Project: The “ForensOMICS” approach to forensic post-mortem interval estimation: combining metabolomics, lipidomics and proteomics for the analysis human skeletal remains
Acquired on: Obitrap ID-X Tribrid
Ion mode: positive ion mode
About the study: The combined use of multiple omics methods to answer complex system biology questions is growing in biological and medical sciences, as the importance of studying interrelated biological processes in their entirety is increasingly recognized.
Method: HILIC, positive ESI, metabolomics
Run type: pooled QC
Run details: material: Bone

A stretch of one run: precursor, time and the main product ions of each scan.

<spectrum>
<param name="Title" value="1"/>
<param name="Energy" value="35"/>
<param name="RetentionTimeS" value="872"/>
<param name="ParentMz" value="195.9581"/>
<mass_to_charge>73.028 165.842 167.793 183.110</mass_to_charge>
<rel_int>100 70 71 80</rel_int>
</spectrum>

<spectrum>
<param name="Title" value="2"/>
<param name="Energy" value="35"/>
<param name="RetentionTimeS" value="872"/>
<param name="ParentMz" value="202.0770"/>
<mass_to_charge>81.954 103.116 145.981 202.077</mass_to_charge>
<rel_int>3 3 3 100</rel_int>
</spectrum>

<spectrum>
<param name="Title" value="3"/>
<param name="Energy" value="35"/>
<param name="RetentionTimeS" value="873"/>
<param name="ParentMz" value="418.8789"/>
<mass_to_charge>71.085 90.976 99.973 116.096 119.046 120.100 149.023 246.043 282.904 313.310 332.914 340.106</mass_to_charge>
<rel_int>58 37 28 23 25 22 100 28 45 30 25 24</rel_int>
</spectrum>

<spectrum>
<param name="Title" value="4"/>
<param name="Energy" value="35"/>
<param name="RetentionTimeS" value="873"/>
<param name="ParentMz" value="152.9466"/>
<mass_to_charge>62.977 77.077 102.022 107.000 108.044 123.154 126.054 130.016 134.147</mass_to_charge>
<rel_int>45 45 87 80 100 42 44 72 45</rel_int>
</spectrum>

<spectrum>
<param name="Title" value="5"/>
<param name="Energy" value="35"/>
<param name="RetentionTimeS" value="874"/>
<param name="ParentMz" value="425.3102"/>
<mass_to_charge>66.895 119.065 129.842 142.822 147.089 286.816 321.968 391.142</mass_to_charge>
<rel_int>85 89 92 82 79 100 76 78</rel_int>
</spectrum>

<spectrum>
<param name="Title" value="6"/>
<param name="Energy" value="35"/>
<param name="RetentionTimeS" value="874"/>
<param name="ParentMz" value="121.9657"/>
<mass_to_charge>62.929 71.042 80.049 93.057 94.065 118.877</mass_to_charge>
<rel_int>60 43 59 74 100 47</rel_int>
</spectrum>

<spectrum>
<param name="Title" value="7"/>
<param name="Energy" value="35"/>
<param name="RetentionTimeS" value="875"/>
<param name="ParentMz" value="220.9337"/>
<mass_to_charge>61.420 61.663 66.308 71.811 82.696 90.976 103.126 104.840 128.861 134.634 145.524 162.747 173.459 201.495</mass_to_charge>
<rel_int>16 16 16 16 15 100 19 18 20 16 16 18 57 16</rel_int>
</spectrum>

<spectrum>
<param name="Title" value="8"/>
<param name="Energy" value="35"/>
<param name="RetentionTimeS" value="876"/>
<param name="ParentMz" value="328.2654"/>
<mass_to_charge>73.012 75.026 89.059 93.036 98.984 117.072 156.060</mass_to_charge>
<rel_int>14 40 24 70 100 31 16</rel_int>
</spectrum>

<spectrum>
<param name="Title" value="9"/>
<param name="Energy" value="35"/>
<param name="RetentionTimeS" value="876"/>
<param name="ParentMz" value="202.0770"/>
<mass_to_charge>57.944 60.881 71.144 147.334 147.343 147.351 147.361 147.369 147.378 160.908 173.463 196.283 202.077</mass_to_charge>
<rel_int>3 4 3 6 4 5 6 4 4 3 5 3 100</rel_int>
</spectrum>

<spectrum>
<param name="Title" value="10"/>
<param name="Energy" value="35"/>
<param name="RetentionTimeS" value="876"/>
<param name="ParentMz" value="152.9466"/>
<mass_to_charge>80.049 102.022 107.000 108.044 130.016</mass_to_charge>
<rel_int>52 100 62 63 92</rel_int>
</spectrum>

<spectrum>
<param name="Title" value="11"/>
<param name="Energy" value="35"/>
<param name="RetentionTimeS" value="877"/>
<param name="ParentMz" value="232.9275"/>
<mass_to_charge>54.556 55.402 57.922 90.179 95.837 102.505 173.459 221.871</mass_to_charge>
<rel_int>25 20 19 19 22 21 100 21</rel_int>
</spectrum>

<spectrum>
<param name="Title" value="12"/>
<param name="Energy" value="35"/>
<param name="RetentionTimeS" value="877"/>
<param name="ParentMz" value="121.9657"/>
<mass_to_charge>51.904 62.929 67.037 80.049 94.065</mass_to_charge>
<rel_int>54 100 55 57 59</rel_int>
</spectrum>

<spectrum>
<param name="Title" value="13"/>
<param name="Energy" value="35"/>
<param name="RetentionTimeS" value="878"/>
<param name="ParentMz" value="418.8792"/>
<mass_to_charge>66.053 71.085 72.059 90.976 108.062 124.860 149.023 173.049 282.904 350.892</mass_to_charge>
<rel_int>30 33 27 40 28 31 100 24 44 51</rel_int>
</spectrum>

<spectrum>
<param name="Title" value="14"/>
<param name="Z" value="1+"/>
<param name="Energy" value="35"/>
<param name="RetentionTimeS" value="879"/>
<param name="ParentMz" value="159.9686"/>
<mass_to_charge>58.019 75.026 92.052 93.036 118.962 142.005</mass_to_charge>
<rel_int>35 48 100 75 40 37</rel_int>
</spectrum>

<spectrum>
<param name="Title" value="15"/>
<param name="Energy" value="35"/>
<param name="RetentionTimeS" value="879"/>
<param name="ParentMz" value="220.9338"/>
<mass_to_charge>64.254 70.132 90.976 156.927 173.462</mass_to_charge>
<rel_int>27 29 100 30 64</rel_int>
</spectrum>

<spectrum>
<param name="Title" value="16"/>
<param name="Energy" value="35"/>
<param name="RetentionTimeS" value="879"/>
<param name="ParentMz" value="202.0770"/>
<mass_to_charge>62.884 123.832 129.949 138.883 151.947 192.244 202.077</mass_to_charge>
<rel_int>3 3 3 3 4 4 100</rel_int>
</spectrum>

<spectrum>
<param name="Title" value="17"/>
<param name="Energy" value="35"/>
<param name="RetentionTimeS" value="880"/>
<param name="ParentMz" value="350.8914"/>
<mass_to_charge>90.976 92.014 99.966 111.902 151.095 232.928 276.054 340.047</mass_to_charge>
<rel_int>100 31 29 28 32 50 27 33</rel_int>
</spectrum>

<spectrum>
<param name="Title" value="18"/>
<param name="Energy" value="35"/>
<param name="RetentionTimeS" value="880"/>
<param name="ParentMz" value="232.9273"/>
<mass_to_charge>66.049 80.944 85.395 126.347 173.458 183.446 184.899</mass_to_charge>
<rel_int>32 33 34 36 100 34 35</rel_int>
</spectrum>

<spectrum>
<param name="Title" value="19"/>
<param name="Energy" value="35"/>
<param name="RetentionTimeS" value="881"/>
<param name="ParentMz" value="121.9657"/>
<mass_to_charge>62.929 67.016 80.049 93.057 94.065 108.955</mass_to_charge>
<rel_int>68 35 69 55 100 34</rel_int>
</spectrum>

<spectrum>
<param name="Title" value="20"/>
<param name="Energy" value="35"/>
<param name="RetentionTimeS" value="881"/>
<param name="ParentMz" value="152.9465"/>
<mass_to_charge>84.011 87.995 102.021 107.000 108.044 126.054 129.910 130.016 135.094 144.026</mass_to_charge>
<rel_int>61 57 73 54 88 100 50 87 52 51</rel_int>
</spectrum>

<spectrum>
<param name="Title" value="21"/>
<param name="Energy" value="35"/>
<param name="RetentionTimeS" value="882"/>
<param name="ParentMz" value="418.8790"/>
<mass_to_charge>98.034 104.874 106.046 116.961 117.146 149.023 203.067 282.904 329.987 377.952</mass_to_charge>
<rel_int>25 29 31 33 30 100 29 34 28 34</rel_int>
</spectrum>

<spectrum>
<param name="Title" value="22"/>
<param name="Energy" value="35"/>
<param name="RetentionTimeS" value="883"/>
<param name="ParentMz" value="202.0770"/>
<mass_to_charge>64.927 64.985 65.062 89.064 202.077</mass_to_charge>
<rel_int>3 2 3 3 100</rel_int>
</spectrum>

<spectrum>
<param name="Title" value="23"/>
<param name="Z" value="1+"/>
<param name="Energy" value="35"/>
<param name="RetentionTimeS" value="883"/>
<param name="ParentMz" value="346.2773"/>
<mass_to_charge>63.060 75.026 89.062 93.036 117.072 286.219 304.229</mass_to_charge>
<rel_int>14 68 15 100 44 33 95</rel_int>
</spectrum>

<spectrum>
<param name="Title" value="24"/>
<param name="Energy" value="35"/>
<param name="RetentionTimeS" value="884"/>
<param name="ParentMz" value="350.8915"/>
<mass_to_charge>86.940 89.059 90.976 119.052 133.002</mass_to_charge>
<rel_int>23 35 100 24 26</rel_int>
</spectrum>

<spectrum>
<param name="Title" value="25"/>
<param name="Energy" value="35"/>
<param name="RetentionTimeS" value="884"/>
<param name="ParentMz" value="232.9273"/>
<mass_to_charge>55.035 71.928 136.843 175.131</mass_to_charge>
<rel_int>90 86 80 100</rel_int>
</spectrum>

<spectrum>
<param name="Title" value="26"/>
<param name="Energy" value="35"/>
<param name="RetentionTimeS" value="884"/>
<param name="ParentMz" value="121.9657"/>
<mass_to_charge>62.929 63.931 78.085 80.049 93.057 94.065 105.069</mass_to_charge>
<rel_int>68 50 47 96 100 90 55</rel_int>
</spectrum>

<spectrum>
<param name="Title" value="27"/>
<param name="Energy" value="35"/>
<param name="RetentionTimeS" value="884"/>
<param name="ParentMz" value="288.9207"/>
<mass_to_charge>57.070 81.035 87.078 90.976 95.016 117.873 151.015 168.892 171.137 237.907</mass_to_charge>
<rel_int>54 29 28 100 26 33 30 40 100 39</rel_int>
</spectrum>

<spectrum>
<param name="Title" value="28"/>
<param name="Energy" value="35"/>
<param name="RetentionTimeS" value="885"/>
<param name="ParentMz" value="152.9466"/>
<mass_to_charge>81.077 88.990 89.123 102.021 106.936 108.044 130.016 131.158</mass_to_charge>
<rel_int>40 51 43 77 47 65 100 50</rel_int>
</spectrum>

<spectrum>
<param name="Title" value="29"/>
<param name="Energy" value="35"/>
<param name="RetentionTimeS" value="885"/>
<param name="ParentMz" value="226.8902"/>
<mass_to_charge>55.372 58.139 60.649 64.993 66.697 70.679 73.437 78.157 100.112 141.677 150.751 168.374 173.457 173.466</mass_to_charge>
<rel_int>20 22 19 24 23 20 20 21 100 20 21 22 47 49</rel_int>
</spectrum>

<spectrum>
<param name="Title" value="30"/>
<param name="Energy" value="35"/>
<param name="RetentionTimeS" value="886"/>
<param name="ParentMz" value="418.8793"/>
<mass_to_charge>67.029 69.942 85.101 90.976 125.842 149.023 282.903 350.890</mass_to_charge>
<rel_int>26 29 29 54 27 100 29 40</rel_int>
</spectrum>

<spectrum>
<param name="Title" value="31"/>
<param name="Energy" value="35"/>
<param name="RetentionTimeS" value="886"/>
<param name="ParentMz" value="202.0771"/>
<mass_to_charge>52.355 63.942 70.617 76.217 76.482 88.655 89.763 106.742 110.818 116.641 155.661 160.420 173.462 202.077</mass_to_charge>
<rel_int>4 3 4 3 4 4 4 3 3 4 3 3 10 100</rel_int>
</spectrum>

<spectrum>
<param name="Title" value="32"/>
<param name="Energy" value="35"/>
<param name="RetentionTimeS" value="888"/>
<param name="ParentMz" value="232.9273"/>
<mass_to_charge>60.621 68.626 173.461</mass_to_charge>
<rel_int>19 22 100</rel_int>
</spectrum>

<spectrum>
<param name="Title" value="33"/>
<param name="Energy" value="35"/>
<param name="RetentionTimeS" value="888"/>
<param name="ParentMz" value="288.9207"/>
<mass_to_charge>57.070 84.959 90.976 171.137 175.907 220.933 237.908 287.120</mass_to_charge>
<rel_int>80 26 100 75 30 31 40 26</rel_int>
</spectrum>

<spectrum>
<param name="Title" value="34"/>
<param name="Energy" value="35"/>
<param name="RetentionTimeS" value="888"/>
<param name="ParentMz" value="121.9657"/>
<mass_to_charge>62.929 80.049 94.065 117.873</mass_to_charge>
<rel_int>92 100 68 57</rel_int>
</spectrum>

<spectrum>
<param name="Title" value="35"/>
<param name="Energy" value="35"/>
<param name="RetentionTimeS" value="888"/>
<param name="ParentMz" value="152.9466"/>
<mass_to_charge>76.994 101.077 102.022 107.993 130.016</mass_to_charge>
<rel_int>80 100 86 79 95</rel_int>
</spectrum>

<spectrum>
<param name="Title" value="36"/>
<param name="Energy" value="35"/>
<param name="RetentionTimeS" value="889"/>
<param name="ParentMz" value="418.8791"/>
<mass_to_charge>71.085 86.962 90.976 122.094 148.942 149.023 179.057 188.110 237.284 282.903 300.914</mass_to_charge>
<rel_int>43 28 37 32 31 100 29 31 31 70 38</rel_int>
</spectrum>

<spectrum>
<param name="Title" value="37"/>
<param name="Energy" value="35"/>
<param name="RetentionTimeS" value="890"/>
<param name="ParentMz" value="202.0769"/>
<mass_to_charge>64.922 80.891 102.091 146.930 172.978 190.095 202.077</mass_to_charge>
<rel_int>4 3 4 4 4 3 100</rel_int>
</spectrum>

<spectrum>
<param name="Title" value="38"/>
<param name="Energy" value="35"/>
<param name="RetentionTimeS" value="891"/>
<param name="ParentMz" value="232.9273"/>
<mass_to_charge>63.780 78.282 88.836 110.880 121.371 151.561 173.462 182.165</mass_to_charge>
<rel_int>20 20 21 22 23 23 100 20</rel_int>
</spectrum>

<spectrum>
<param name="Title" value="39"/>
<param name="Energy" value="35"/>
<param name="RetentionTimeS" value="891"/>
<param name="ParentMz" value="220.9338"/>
<mass_to_charge>60.007 84.897 90.976 92.095 103.112 155.082</mass_to_charge>
<rel_int>20 20 100 17 18 20</rel_int>
</spectrum>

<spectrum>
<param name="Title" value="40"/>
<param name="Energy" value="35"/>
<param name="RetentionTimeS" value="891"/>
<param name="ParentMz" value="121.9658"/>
<mass_to_charge>62.929 80.049 94.065 97.882</mass_to_charge>
<rel_int>100 69 70 45</rel_int>
</spectrum>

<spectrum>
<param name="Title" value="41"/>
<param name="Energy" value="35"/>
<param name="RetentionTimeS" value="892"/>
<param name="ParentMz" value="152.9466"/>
<mass_to_charge>74.041 88.962 88.990 93.920 102.022 107.000 108.044 126.054</mass_to_charge>
<rel_int>54 56 73 56 77 86 100 97</rel_int>
</spectrum>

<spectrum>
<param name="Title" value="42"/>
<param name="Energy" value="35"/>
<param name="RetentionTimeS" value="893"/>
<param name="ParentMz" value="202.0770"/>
<mass_to_charge>81.940 101.863 102.091 114.888 115.848 131.065 202.077</mass_to_charge>
<rel_int>3 3 4 3 3 3 100</rel_int>
</spectrum>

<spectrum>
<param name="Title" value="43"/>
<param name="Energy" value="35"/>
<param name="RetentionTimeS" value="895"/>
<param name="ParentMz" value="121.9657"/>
<mass_to_charge>53.927 62.929 73.909 80.049 81.057 93.057 94.065</mass_to_charge>
<rel_int>46 100 47 85 47 65 59</rel_int>
</spectrum>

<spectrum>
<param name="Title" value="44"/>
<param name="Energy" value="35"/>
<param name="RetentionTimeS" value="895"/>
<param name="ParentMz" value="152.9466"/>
<mass_to_charge>53.967 80.049 88.990 99.119 102.021 107.000 108.044 123.922 130.016</mass_to_charge>
<rel_int>42 45 49 43 83 80 77 43 100</rel_int>
</spectrum>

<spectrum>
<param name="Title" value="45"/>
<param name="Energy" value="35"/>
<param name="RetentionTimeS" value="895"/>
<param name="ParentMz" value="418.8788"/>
<mass_to_charge>65.043 71.085 90.976 149.023 275.936</mass_to_charge>
<rel_int>28 52 44 100 25</rel_int>
</spectrum>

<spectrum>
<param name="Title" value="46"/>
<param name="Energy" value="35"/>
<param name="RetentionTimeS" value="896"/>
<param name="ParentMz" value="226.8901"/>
<mass_to_charge>57.920 63.009 72.902 100.112 107.103 119.939 140.889</mass_to_charge>
<rel_int>29 30 32 100 36 36 32</rel_int>
</spectrum>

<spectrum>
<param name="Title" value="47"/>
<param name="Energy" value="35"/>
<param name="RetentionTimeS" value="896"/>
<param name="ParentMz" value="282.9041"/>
<mass_to_charge>65.015 89.059 113.963 114.152 133.085 148.147 149.834 158.927</mass_to_charge>
<rel_int>51 71 45 46 100 42 46 66</rel_int>
</spectrum>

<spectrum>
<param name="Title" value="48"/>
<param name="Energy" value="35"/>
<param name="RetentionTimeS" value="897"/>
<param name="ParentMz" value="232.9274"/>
<mass_to_charge>88.878 96.033 103.108 214.128</mass_to_charge>
<rel_int>80 90 100 90</rel_int>
</spectrum>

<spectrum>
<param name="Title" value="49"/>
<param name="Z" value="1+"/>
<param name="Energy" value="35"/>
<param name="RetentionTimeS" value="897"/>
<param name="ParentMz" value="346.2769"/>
<mass_to_charge>75.026 77.922 93.036 105.021 108.112 116.052 117.072 222.906 304.229</mass_to_charge>
<rel_int>69 15 92 12 13 18 29 16 100</rel_int>
</spectrum>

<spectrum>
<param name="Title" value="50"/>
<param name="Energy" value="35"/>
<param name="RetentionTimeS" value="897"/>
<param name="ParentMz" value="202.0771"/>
<mass_to_charge>64.074 102.091 202.077</mass_to_charge>
<rel_int>3 6 100</rel_int>
</spectrum>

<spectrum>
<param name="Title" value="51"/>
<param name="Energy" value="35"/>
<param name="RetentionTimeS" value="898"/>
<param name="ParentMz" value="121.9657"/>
<mass_to_charge>62.929 80.049 94.065 95.923 97.069 105.069</mass_to_charge>
<rel_int>61 71 100 40 44 41</rel_int>
</spectrum>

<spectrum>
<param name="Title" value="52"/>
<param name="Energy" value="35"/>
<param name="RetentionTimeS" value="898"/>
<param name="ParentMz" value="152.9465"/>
<mass_to_charge>53.946 56.040 57.060 77.926 80.049 85.902 88.990 108.044 130.016</mass_to_charge>
<rel_int>31 47 35 31 44 31 39 66 100</rel_int>
</spectrum>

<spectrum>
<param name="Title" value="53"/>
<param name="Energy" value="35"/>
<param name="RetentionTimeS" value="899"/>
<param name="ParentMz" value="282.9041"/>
<mass_to_charge>84.959 89.059 108.971 112.937 133.085 168.981 243.067</mass_to_charge>
<rel_int>59 100 36 39 62 51 50</rel_int>
</spectrum>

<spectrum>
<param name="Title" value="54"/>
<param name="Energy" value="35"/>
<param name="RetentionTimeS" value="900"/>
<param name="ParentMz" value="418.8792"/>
<mass_to_charge>71.085 90.976 93.024 149.023 201.986 245.919 271.280 282.904 321.826 369.744 395.041</mass_to_charge>
<rel_int>26 25 21 100 23 21 23 28 22 24 26</rel_int>
</spectrum>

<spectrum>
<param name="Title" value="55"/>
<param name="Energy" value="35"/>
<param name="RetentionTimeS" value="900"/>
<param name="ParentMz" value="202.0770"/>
<mass_to_charge>53.432 60.720 63.940 71.774 75.738 99.467 101.168 102.091 145.273 173.458 173.467 202.077</mass_to_charge>
<rel_int>3 3 3 3 3 3 3 3 4 14 6 100</rel_int>
</spectrum>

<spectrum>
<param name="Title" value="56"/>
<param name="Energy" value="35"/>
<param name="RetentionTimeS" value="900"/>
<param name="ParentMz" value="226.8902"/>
<mass_to_charge>55.054 65.991 75.083 80.934 100.112 145.839</mass_to_charge>
<rel_int>41 39 34 31 100 35</rel_int>
</spectrum>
